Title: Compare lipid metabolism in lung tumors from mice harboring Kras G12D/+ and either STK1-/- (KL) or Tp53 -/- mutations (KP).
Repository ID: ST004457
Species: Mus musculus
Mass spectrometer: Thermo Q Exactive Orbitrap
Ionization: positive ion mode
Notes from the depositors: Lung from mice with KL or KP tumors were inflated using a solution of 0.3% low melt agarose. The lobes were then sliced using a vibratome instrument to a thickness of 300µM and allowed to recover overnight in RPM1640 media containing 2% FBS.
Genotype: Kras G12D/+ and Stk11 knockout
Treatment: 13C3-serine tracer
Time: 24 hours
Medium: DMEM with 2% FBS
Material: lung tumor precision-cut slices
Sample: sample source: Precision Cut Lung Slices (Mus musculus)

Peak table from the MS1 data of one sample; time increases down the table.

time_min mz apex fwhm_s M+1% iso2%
7.11 405.263 1.0e6 5 12 -
7.12 351.308 1.0e6 9 12 -
7.12 422.289 4.7e5 6 25 -
7.13 555.388 1.4e6 5 27 -
7.14 534.295 2.0e6 6 25 10
7.14 508.339 8.9e5 7 25 -
7.17 638.402 1.6e6 5 30 8
7.17 660.385 5.1e5 5 30 -
7.17 424.363 2.8e6 5 21 4
7.17 289.323 2.4e6 10 18 -
7.18 326.305 1.1e6 16 - -
7.19 307.333 3.0e6 10 18 -
7.19 282.279 2.5e6 9 23 -
7.19 546.355 9.0e5 6 34 -
7.20 376.318 7.1e5 8 23 -
7.21 300.289 2.6e6 9 23 17
7.21 528.308 1.5e6 5 28 5
7.21 287.195 7.1e5 4 17 8
7.22 402.357 1.3e6 7 23 -
7.23 454.293 3.4e6 6 23 5
7.23 676.417 8.1e5 8 36 -
7.23 476.275 6.3e5 5 22 -
7.24 634.369 1.4e6 5 31 -
7.24 381.335 7.2e5 7 31 -
7.24 373.211 6.6e5 4 21 -
7.25 458.406 5.2e5 5 26 -
7.26 421.340 3.3e6 5 22 8
7.26 648.385 1.7e6 5 33 5
7.26 329.247 6.4e5 5 24 -
7.26 660.468 5.1e5 5 40 -
7.27 380.337 1.9e6 5 9 -
7.27 258.279 1.8e6 8 17 -
7.27 296.295 1.0e6 5 19 -
7.27 405.333 5.0e5 5 34 -
7.27 665.423 4.8e5 5 - -
7.28 363.310 1.8e6 5 20 -
7.28 341.305 7.3e5 7 23 -
7.28 337.329 5.0e5 10 - -
7.29 570.355 3.7e6 5 33 5
7.29 583.324 3.7e6 4 27 6
